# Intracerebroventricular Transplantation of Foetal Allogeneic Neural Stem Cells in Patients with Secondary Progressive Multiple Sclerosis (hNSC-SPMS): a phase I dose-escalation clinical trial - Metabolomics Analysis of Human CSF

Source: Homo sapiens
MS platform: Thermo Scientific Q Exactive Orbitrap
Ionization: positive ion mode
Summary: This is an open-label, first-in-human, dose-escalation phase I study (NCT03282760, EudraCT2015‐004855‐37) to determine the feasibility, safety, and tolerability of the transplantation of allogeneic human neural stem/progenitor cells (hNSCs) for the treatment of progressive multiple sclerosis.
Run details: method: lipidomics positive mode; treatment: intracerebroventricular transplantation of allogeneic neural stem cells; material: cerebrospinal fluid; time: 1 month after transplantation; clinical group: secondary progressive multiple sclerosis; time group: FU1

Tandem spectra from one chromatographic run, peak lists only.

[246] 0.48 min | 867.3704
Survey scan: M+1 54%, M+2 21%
> 79.090/2.02
> 128.954/6.21
> 212.945/2.90
> 292.958/3.82
> 345.906/2.94
> 453.167/100.00
> 698.111/3.10

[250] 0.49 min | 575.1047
> 104.993/72.80
> 126.862/26.37
> 186.995/67.77
> 247.005/100.00
> 261.085/32.96
> 329.009/51.51
> 329.184/32.98

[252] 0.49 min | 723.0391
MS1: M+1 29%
> 54.955/53.27
> 62.983/60.06
> 226.987/100.00
> 455.667/76.42
> 466.708/79.25
> 552.197/92.14
> 611.814/69.38
> 695.543/70.46
> 704.055/76.03

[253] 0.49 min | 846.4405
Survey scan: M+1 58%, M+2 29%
> 68.959/63.96
> 95.971/79.49
> 124.042/77.64
> 459.054/77.49
> 591.424/100.00
> 733.365/81.69

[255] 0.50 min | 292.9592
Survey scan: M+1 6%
> 128.954/100.00

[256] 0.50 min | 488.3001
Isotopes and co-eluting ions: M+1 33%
> 53.672/78.61
> 57.834/81.45
> 61.329/78.22
> 62.137/86.72
> 67.442/82.23
> 84.380/79.79
> 104.061/87.01
> 120.351/90.33
> 126.744/77.93
> 147.231/86.57
> 329.616/100.00
> 348.179/90.62
> 467.678/88.43

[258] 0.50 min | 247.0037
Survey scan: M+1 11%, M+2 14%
> 82.946/17.42
> 87.754/2.13
> 98.097/4.40
> 104.993/100.00
> 217.614/2.45

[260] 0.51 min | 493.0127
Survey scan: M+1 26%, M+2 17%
> 104.993/100.00
> 124.872/9.27
> 186.995/21.61
> 247.003/51.22
> 463.898/11.90

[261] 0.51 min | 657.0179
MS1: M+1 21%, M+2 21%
> 81.999/33.89
> 104.993/100.00
> 117.882/30.59
> 186.997/39.40
> 247.005/65.87
> 268.999/46.80
> 543.990/53.71

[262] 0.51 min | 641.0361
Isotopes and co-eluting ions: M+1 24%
> 51.760/71.97
> 65.581/69.73
> 96.233/76.76
> 96.792/69.24
> 109.588/75.59
> 226.989/100.00
> 259.677/99.32
> 383.108/86.87

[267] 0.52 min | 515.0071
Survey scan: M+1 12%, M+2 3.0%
> 104.993/88.33
> 128.954/6.44
> 186.995/100.00
> 268.999/39.92

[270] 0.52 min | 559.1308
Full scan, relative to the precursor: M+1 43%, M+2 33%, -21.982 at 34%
> 62.983/34.94
> 87.992/20.86
> 144.984/23.17
> 226.988/27.27
> 421.171/21.83
> 559.131/100.00

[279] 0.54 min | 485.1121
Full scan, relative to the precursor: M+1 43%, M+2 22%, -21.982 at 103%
> 98.009/21.28
> 149.043/21.74
> 166.896/20.86
> 485.112/100.00

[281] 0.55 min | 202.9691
> 62.983/8.95
> 63.915/3.44
> 71.887/3.95
> 83.060/3.78
> 95.046/3.47
> 101.009/4.59
> 119.019/100.00
> 120.966/6.81
> 137.030/78.37
> 160.046/4.99
> 161.066/18.48
> 164.067/4.27
> 179.076/20.12

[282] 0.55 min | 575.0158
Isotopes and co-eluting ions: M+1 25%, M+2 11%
> 64.884/17.16
> 104.993/100.00
> 128.954/19.62
> 183.153/22.47
> 186.995/35.62
> 247.003/95.02
> 313.867/21.51
> 383.848/21.28

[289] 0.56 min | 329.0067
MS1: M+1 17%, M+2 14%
> 52.930/2.06
> 104.993/100.00
> 107.038/2.33
> 247.004/15.30
> 269.291/2.54
> 322.958/2.52

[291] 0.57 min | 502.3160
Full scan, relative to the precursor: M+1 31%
> 88.113/100.00
> 117.869/14.23
> 187.949/18.85
> 292.977/15.08
> 302.968/17.37
> 374.041/16.69
> 494.076/15.82

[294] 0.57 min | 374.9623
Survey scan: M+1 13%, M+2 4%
> 54.964/9.39
> 89.037/10.28
> 128.954/100.00
> 233.984/11.26

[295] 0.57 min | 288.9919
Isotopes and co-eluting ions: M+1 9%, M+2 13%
> 64.978/100.00
> 101.935/25.76
> 104.993/71.44
> 220.077/26.56
> 278.077/30.44

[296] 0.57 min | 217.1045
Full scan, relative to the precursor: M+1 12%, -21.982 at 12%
> 120.975/12.99
> 136.824/13.11
> 174.169/12.41
> 184.821/11.87
> 217.106/100.00

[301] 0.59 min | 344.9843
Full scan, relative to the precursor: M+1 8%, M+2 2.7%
> 50.248/3.88
> 53.631/4.46
> 55.029/4.06
> 59.881/3.87
> 64.406/3.99
> 87.519/4.60
> 89.610/4.96
> 90.166/5.46
> 104.993/100.00
> 122.459/4.62
> 262.980/22.18

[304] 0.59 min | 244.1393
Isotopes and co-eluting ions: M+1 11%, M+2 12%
> 101.009/6.71
> 119.019/100.00
> 137.030/70.02
> 142.035/63.53
> 144.138/4.83
> 160.045/25.42
> 161.066/67.92
> 168.202/4.81
> 179.077/71.24

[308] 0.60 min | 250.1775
> 61.672/52.54
> 74.246/64.31
> 101.637/69.53
> 103.214/61.28
> 116.877/60.01
> 126.363/61.52
> 229.001/77.05
> 238.561/67.04
> 250.178/100.00

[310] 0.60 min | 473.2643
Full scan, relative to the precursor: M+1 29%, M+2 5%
> 59.061/100.00

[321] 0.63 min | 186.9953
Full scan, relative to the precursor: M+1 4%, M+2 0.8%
> 104.993/100.00

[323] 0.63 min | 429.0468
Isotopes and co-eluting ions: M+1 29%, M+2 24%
> 70.021/48.39
> 80.952/48.44
> 91.058/100.00
> 153.155/65.97

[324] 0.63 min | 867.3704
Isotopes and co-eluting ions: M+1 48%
> 97.093/62.79
> 170.898/76.51
> 203.249/66.50
> 279.125/77.49
> 331.688/81.69
> 411.979/79.74
> 453.167/100.00
> 837.005/96.63
> 862.200/93.51

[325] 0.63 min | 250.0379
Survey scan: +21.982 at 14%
> 74.937/45.68
> 144.108/63.04
> 227.021/70.75
> 229.002/100.00

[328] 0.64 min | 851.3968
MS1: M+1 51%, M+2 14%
> 199.796/62.94
> 422.079/78.37
> 437.192/100.00
> 694.616/78.52
> 748.373/73.24

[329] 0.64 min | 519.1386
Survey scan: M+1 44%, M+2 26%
> 55.894/65.43
> 118.101/88.53
> 137.857/80.27
> 143.152/99.32
> 188.943/100.00

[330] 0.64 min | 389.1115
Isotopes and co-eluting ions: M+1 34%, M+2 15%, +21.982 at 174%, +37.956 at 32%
> 69.910/45.51
> 104.993/100.00
> 113.934/46.97
> 133.906/49.54
> 170.222/52.15
> 325.353/53.81

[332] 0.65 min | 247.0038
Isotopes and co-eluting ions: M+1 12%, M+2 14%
> 54.000/2.15
> 64.004/2.30
> 82.946/4.80
> 104.993/100.00
> 146.046/2.77
> 174.814/2.49

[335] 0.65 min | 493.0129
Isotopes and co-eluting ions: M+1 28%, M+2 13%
> 87.950/10.91
> 101.956/11.94
> 104.993/100.00
> 186.995/18.16
> 247.004/79.93

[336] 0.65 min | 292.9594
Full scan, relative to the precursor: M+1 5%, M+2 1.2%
> 55.020/3.35
> 55.216/2.78
> 56.511/3.11
> 98.619/3.68
> 124.489/3.83
> 128.954/100.00
> 156.409/3.12

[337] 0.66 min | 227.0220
> 62.983/100.00
> 79.068/5.62
> 121.017/16.99
> 121.024/5.34
> 139.027/12.49
> 144.032/33.20
> 144.985/6.81
> 162.043/11.74
> 163.064/6.10
> 177.230/5.26
> 181.074/6.14

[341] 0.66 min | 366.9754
> 59.319/61.77
> 61.776/58.64
> 62.983/100.00
> 185.354/85.60
> 243.476/85.25
> 311.525/76.71
> 350.395/78.96

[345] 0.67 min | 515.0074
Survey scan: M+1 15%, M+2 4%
> 85.931/6.88
> 99.970/7.42
> 104.993/100.00
> 128.953/10.11
> 186.995/90.87
> 268.998/49.05
> 472.489/9.59

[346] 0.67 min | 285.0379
> 62.983/57.32
> 120.967/35.82
> 134.030/8.54
> 137.000/18.46
> 225.043/100.00
> 225.062/20.80
> 227.022/25.95
> 227.041/55.91
> 285.039/19.68

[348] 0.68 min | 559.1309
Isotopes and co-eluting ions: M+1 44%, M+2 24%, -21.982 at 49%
> 120.148/65.58
> 272.130/84.42
> 323.200/76.42
> 470.376/74.22
> 559.127/100.00

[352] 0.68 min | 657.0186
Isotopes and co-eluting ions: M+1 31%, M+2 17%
> 68.021/71.44
> 70.080/68.95
> 77.052/84.33
> 104.993/81.79
> 166.860/72.07
> 218.138/93.55
> 264.141/90.92
> 426.135/100.00
> 444.448/84.52

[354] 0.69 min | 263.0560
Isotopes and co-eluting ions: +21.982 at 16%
> 62.020/5.31
> 104.993/55.57
> 119.019/22.61
> 128.050/6.30
> 137.030/32.08
> 161.066/36.45
> 179.076/35.64
> 263.056/100.00

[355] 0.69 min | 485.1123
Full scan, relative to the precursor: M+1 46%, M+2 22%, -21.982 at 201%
> 54.028/23.96
> 60.062/22.89
> 74.902/22.79
> 173.834/28.03
> 214.882/33.91
> 485.111/100.00

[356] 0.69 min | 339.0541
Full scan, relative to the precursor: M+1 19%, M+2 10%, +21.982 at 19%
> 53.045/40.75
> 70.396/44.12
> 78.670/44.09
> 81.244/44.02
> 83.428/48.14
> 92.316/43.58
> 98.574/44.34
> 120.753/42.70
> 128.359/48.10
> 300.061/83.64
> 315.041/100.00

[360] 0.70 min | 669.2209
> 59.061/100.00
> 61.970/50.83
> 120.902/64.55
> 123.915/59.13
> 510.605/83.59

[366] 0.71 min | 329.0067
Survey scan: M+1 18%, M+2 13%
> 104.993/100.00
> 128.954/3.21
> 227.023/6.44
> 247.004/16.81
> 247.869/2.83

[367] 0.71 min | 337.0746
> 50.394/1.99
> 69.303/2.34
> 97.834/2.28
> 106.577/2.71
> 109.203/2.54
> 127.848/2.32
> 337.075/100.00

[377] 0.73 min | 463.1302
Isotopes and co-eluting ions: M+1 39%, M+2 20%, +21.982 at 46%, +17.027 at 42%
> 50.033/23.32
> 91.058/100.00
> 223.064/88.53
> 225.043/69.48
> 266.076/26.44
> 294.155/33.91
> 299.061/70.90
> 415.653/31.47

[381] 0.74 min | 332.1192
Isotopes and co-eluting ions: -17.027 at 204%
> 104.992/28.15
> 120.924/33.20
> 223.064/100.00
> 225.043/34.59
> 272.088/29.30

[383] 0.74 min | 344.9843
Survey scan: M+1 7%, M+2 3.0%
> 83.041/6.85
> 104.993/100.00
> 166.203/7.55
> 186.015/7.74
> 218.094/6.51
> 262.982/26.64
> 319.125/9.58

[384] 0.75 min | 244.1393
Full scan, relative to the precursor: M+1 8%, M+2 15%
> 101.009/7.08
> 119.019/100.00
> 137.030/63.77
> 138.035/3.75
> 142.035/58.89
> 160.046/25.20
> 161.066/79.10
> 179.077/64.79
> 184.082/3.80
> 194.977/3.97

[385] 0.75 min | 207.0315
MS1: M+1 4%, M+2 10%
> 63.986/28.00
> 142.035/43.70
> 143.036/100.00
> 161.046/37.50
> 198.044/36.28

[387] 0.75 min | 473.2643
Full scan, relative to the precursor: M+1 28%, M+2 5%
> 59.061/100.00

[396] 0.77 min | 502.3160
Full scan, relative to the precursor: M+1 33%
> 88.113/100.00
> 238.143/11.84
> 289.802/10.44
> 362.299/12.82

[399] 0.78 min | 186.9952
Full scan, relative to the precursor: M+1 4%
> 104.993/100.00

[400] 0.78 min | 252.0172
> 67.719/36.74
> 75.418/32.13
> 90.155/37.87
> 101.827/37.96
> 115.839/38.13
> 166.533/46.83
> 179.393/41.11
> 219.556/39.36
> 224.991/44.68
> 229.001/100.00

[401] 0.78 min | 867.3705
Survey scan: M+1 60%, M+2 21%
> 80.051/12.81
> 124.887/12.48
> 207.002/13.55
> 453.166/100.00
> 516.230/15.53
> 594.701/16.39
> 763.151/15.14

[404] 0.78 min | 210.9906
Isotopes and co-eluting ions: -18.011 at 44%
> 50.250/67.87
> 57.674/83.89
> 64.228/100.00
> 67.358/77.64
> 75.792/89.11

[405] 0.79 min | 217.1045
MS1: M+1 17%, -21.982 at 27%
> 66.316/15.89
> 71.236/13.85
> 95.373/13.37
> 111.276/11.85
> 128.497/15.91
> 174.894/18.92
> 217.105/100.00

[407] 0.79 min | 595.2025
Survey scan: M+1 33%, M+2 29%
> 59.061/100.00
> 74.097/73.97
> 255.011/82.47
> 259.715/85.45
> 349.984/81.88
> 446.703/84.77

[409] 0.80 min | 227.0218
> 62.983/100.00
> 121.017/49.76
> 139.028/27.20
> 144.032/70.46
> 162.043/26.17
> 163.063/21.41
> 181.075/27.86
> 217.765/14.58
> 227.021/59.72

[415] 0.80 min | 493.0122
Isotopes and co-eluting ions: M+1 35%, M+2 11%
> 86.071/27.98
> 104.993/100.00
> 186.997/32.42
> 247.004/67.04

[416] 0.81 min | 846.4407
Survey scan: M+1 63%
> 119.086/100.00
> 135.081/24.18
> 319.758/28.78
> 693.094/28.00

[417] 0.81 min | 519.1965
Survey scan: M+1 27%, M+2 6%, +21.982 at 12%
> 85.867/9.91
> 121.093/11.51
> 299.061/20.13
> 437.194/100.00
> 453.672/11.80

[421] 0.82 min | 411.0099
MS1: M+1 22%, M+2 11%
> 104.993/100.00
> 151.191/19.60
> 167.070/22.07
> 247.005/62.16

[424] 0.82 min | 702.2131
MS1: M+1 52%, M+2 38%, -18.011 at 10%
> 55.903/79.15
> 61.903/76.17
> 95.011/87.16
> 154.905/82.37
> 644.018/100.00

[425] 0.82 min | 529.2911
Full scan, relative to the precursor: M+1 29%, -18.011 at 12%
> 63.559/38.43
> 67.516/45.51
> 77.370/42.50
> 92.156/51.86
> 96.797/38.33
> 115.087/100.00
> 150.548/43.14
> 184.997/42.85

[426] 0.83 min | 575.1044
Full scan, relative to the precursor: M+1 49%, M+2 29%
> 63.936/67.68
> 80.686/77.20
> 247.005/100.00
> 400.064/82.03

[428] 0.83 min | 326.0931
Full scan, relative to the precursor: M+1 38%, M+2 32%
> 52.041/42.72
> 103.986/55.13
> 261.031/100.00
> 322.379/49.66

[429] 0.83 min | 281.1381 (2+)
> 57.034/3.96
> 61.029/3.76
> 69.034/11.03
> 83.050/3.59
> 85.029/5.89
> 91.040/4.06
> 91.058/3.97
> 107.086/12.72
> 111.044/4.29
> 119.086/2.74
> 124.754/2.04
> 135.081/34.77
> 147.065/2.95
> 266.999/5.75
> 283.030/27.29
> 299.062/100.00

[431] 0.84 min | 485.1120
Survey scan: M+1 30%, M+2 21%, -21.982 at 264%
> 104.082/52.59
> 117.955/59.47
> 261.129/62.65
> 485.118/100.00

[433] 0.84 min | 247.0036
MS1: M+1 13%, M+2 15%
> 91.960/3.53
> 100.994/3.83
> 104.993/100.00
> 140.185/4.59
> 190.806/3.91

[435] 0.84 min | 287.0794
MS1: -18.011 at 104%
> 62.983/37.67
> 119.145/32.81
> 128.061/35.25
> 227.023/100.00
> 229.001/37.82

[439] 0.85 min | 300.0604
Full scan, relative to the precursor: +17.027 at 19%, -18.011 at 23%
> 63.042/7.26
> 249.985/7.89
> 284.031/8.84
> 300.062/100.00

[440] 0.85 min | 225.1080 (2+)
> 82.999/2.49
> 101.009/3.42
> 119.019/45.80
> 124.025/3.52
> 137.030/28.10
> 142.035/77.25
> 160.046/34.67
> 161.066/28.37
> 179.076/23.61
> 202.092/2.03
> 207.150/2.62
> 227.040/100.00
> 229.000/4.17
> 229.020/15.71
> 247.011/3.34
